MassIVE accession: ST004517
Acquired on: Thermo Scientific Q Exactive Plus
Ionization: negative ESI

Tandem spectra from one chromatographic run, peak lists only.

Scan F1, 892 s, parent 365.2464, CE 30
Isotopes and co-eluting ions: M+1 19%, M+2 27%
<peaks>
58.9007, 27
102.0560, 100
133.8372, 21
223.1719, 36
</peaks>

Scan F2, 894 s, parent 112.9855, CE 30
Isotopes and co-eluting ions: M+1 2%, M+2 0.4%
<peaks>
61.1797, 9
67.7909, 100
73.8294, 9
82.0053, 9
91.9162, 10
97.4392, 56
</peaks>

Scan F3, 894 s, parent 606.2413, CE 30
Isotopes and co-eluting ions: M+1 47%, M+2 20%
<peaks>
84.0091, 100
361.1346, 4
503.2142, 28
</peaks>

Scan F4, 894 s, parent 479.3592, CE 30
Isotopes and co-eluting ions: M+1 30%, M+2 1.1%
<peaks>
53.5747, 95
62.4085, 84
70.6271, 100
79.4969, 78
79.5594, 74
96.9602, 94
127.9583, 86
275.4872, 89
</peaks>

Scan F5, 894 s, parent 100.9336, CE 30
<peaks>
53.6831, 74
79.0705, 100
83.0937, 93
</peaks>

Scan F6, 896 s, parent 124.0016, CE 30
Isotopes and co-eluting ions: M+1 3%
<peaks>
58.9274, 91
68.3702, 88
79.2668, 82
92.5393, 100
116.2621, 85
</peaks>

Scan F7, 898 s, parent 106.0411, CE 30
<peaks>
56.7216, 84
58.4753, 89
83.6100, 90
83.6649, 100
</peaks>

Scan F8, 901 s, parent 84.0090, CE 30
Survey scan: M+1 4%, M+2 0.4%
<peaks>
54.6439, 20
80.0571, 21
80.3801, 21
84.0091, 100
</peaks>

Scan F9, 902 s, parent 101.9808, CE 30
<peaks>
50.3068, 100
54.0865, 100
</peaks>

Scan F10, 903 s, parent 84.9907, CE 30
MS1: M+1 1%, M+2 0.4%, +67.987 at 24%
<peaks>
70.4574, 100
</peaks>

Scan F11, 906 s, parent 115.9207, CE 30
<peaks>
51.1513, 97
54.2029, 93
60.9408, 95
67.9070, 91
89.7654, 99
92.5077, 100
113.0042, 97
</peaks>

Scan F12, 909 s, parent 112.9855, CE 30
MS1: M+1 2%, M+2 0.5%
<peaks>
50.2345, 68
97.4389, 100
102.5683, 78
</peaks>

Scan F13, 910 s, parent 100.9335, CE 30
<peaks>
59.0050, 96
63.8606, 86
63.8650, 100
</peaks>

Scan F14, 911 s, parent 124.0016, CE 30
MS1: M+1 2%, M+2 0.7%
<peaks>
51.1874, 81
60.6014, 74
89.8405, 68
89.8469, 82
97.4432, 79
109.5897, 100
112.9118, 76
</peaks>

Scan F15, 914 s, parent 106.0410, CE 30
<peaks>
67.1725, 25
68.1807, 100
68.1846, 51
78.9300, 26
81.2810, 25
89.4574, 23
93.6361, 23
93.9370, 26
97.4361, 39
97.4415, 50
</peaks>

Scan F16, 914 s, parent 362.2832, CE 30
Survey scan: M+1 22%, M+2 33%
<peaks>
61.9083, 90
99.9255, 98
207.2032, 100
</peaks>

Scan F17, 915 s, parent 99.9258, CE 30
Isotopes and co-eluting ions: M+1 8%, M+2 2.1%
<peaks>
65.0804, 1
99.9257, 100
</peaks>

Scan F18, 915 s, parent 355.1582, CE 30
<peaks>
88.0403, 13
89.0436, 4
99.9258, 39
100.9333, 3
115.9208, 19
116.9285, 72
343.1576, 4
355.1585, 100
</peaks>

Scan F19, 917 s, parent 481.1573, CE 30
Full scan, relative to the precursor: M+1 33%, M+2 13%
<peaks>
67.9602, 28
67.9641, 79
69.0689, 15
96.9601, 100
108.1268, 15
119.0631, 16
190.8253, 17
296.1586, 16
333.2691, 16
435.1554, 27
</peaks>

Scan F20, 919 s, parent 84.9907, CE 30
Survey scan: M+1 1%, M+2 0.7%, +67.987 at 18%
<peaks>
59.0492, 52
60.6842, 56
70.4563, 100
76.8904, 59
</peaks>

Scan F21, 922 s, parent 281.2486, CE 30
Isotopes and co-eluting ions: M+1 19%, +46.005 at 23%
<peaks>
281.2486, 100
281.3127, 1
</peaks>

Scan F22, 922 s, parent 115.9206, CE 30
<peaks>
75.3133, 100
88.6157, 79
100.8542, 84
</peaks>

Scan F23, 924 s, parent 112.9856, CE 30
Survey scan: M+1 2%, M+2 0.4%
<peaks>
51.9603, 86
52.3836, 85
60.5769, 75
64.8403, 78
72.0806, 79
105.6386, 100
</peaks>

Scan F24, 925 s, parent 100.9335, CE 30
<peaks>
50.9330, 84
59.8661, 100
92.3197, 91
</peaks>

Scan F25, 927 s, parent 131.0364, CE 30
<peaks>
59.6783, 25
68.3906, 100
72.4546, 26
97.4421, 72
</peaks>

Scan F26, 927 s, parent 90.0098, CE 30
<peaks>
52.4400, 55
60.9273, 65
68.3515, 62
70.6242, 70
72.7939, 54
82.9670, 65
90.0096, 100
</peaks>

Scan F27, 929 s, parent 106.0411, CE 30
<peaks>
63.2892, 100
68.8781, 77
96.0020, 89
</peaks>

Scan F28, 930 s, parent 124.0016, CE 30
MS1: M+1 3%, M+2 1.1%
<peaks>
52.4434, 88
60.3795, 86
97.4401, 100
</peaks>

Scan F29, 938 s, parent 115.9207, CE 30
<peaks>
71.2706, 83
86.7866, 100
</peaks>

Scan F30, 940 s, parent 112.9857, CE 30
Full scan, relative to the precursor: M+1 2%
<peaks>
52.6985, 74
65.8473, 90
73.8419, 90
77.6425, 91
81.9581, 100
</peaks>

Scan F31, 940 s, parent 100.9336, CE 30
<peaks>
63.8147, 100
67.6002, 93
78.8567, 91
</peaks>

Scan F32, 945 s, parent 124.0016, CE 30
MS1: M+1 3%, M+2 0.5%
<peaks>
51.2556, 92
53.0592, 79
53.4055, 82
60.8807, 80
61.1055, 88
72.4091, 85
91.6845, 100
93.2845, 93
94.4542, 89
102.0921, 98
</peaks>

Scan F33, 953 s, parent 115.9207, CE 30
<peaks>
77.1791, 100
106.3208, 93
</peaks>

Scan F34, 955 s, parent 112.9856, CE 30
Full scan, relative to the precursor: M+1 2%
<peaks>
50.5193, 73
52.2777, 96
62.4440, 79
76.5150, 94
82.9144, 98
85.6189, 100
</peaks>

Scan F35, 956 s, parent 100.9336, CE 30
<peaks>
78.7400, 90
97.4393, 100
</peaks>

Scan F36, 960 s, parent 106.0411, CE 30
<peaks>
67.7370, 100
99.3465, 86
102.8053, 83
</peaks>

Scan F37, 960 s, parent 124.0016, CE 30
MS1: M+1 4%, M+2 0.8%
<peaks>
52.1491, 79
53.2516, 83
63.6938, 79
63.7024, 85
68.3036, 100
103.4066, 91
</peaks>

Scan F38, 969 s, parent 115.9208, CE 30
<peaks>
50.1451, 95
71.8447, 87
76.0206, 87
97.4384, 100
</peaks>

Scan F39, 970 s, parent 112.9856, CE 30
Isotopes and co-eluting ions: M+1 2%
<peaks>
51.0389, 100
75.2121, 86
81.2659, 99
88.4247, 94
</peaks>

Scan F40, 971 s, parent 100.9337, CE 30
<peaks>
52.1568, 100
54.3558, 92
55.5956, 74
59.2525, 64
65.1069, 96
78.3352, 81
</peaks>

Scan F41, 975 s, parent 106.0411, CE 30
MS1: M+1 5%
<peaks>
54.1595, 78
66.5199, 95
70.2283, 95
78.7745, 84
80.6760, 100
</peaks>

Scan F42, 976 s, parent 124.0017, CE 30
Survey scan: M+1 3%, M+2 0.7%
<peaks>
51.2073, 73
54.0660, 80
71.2076, 100
83.5787, 81
117.8990, 72
</peaks>

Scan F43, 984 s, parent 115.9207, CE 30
<peaks>
56.2565, 62
70.7167, 58
80.1920, 68
84.1858, 69
97.4403, 100
</peaks>

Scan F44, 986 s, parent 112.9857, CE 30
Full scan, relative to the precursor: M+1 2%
<peaks>
57.8830, 81
58.5173, 83
65.6832, 80
68.4689, 80
72.0779, 100
76.7699, 97
</peaks>

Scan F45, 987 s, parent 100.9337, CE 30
<peaks>
71.1289, 84
84.4200, 77
85.5878, 100
88.9310, 99
</peaks>

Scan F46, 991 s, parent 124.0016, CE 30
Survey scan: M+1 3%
<peaks>
56.2857, 57
60.5027, 66
65.8502, 63
71.9375, 66
74.4947, 72
78.5732, 70
88.1495, 63
97.4396, 100
</peaks>

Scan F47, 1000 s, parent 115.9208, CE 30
<peaks>
60.0817, 72
92.2606, 100
</peaks>

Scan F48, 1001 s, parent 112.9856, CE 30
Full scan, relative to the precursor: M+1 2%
<peaks>
50.2524, 94
52.0496, 83
53.7171, 91
55.3479, 100
90.5299, 97
</peaks>

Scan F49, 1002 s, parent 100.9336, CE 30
<peaks>
54.4321, 72
97.8625, 73
98.3890, 100
</peaks>

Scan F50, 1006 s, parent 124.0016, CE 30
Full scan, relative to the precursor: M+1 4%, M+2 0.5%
<peaks>
61.9087, 93
68.7988, 100
79.5117, 83
80.2963, 91
85.1172, 85
</peaks>

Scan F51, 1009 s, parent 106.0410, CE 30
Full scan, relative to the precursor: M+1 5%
<peaks>
55.6944, 63
64.9118, 77
97.4384, 100
97.5180, 64
104.2124, 93
</peaks>

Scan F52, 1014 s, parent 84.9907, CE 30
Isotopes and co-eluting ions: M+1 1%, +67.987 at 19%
<peaks>
70.4509, 100
</peaks>

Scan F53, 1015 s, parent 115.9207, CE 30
<peaks>
63.3731, 73
70.1691, 65
71.8428, 100
</peaks>

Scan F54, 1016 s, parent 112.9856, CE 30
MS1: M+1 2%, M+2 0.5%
<peaks>
58.9838, 56
60.9604, 79
61.0500, 69
62.0861, 66
67.0051, 74
71.0179, 100
72.0775, 68
76.0420, 82
79.8911, 69
87.9198, 79
88.0937, 69
95.8795, 67
96.8608, 72
104.0212, 73
</peaks>

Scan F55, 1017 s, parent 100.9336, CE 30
<peaks>
54.5065, 80
54.5277, 96
89.0975, 89
92.5652, 100
</peaks>

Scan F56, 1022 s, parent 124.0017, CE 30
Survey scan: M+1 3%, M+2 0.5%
<peaks>
53.4964, 77
65.6405, 100
75.8451, 85
87.6964, 89
91.7266, 92
95.6767, 81
</peaks>

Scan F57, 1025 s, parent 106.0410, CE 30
<peaks>
53.7384, 84
59.6031, 79
62.1210, 100
75.6463, 80
94.9912, 84
</peaks>

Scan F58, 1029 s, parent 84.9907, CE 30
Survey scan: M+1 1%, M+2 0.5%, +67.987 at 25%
<peaks>
60.9642, 100
69.1330, 91
74.9658, 94
</peaks>

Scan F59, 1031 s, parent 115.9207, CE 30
<peaks>
54.8412, 91
71.1522, 84
80.1571, 86
89.1386, 100
109.1679, 97
</peaks>

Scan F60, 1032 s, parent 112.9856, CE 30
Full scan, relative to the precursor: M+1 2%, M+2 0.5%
<peaks>
66.4175, 100
74.5451, 83
</peaks>

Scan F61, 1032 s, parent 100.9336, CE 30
<peaks>
88.5734, 100
</peaks>

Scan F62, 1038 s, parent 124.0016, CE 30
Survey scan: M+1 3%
<peaks>
51.1066, 81
62.3771, 85
71.4547, 94
110.2259, 87
116.0772, 100
</peaks>

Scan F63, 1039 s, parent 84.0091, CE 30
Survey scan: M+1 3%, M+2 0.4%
<peaks>
51.8428, 59
58.2567, 62
69.0867, 64
70.4889, 100
70.7746, 55
</peaks>
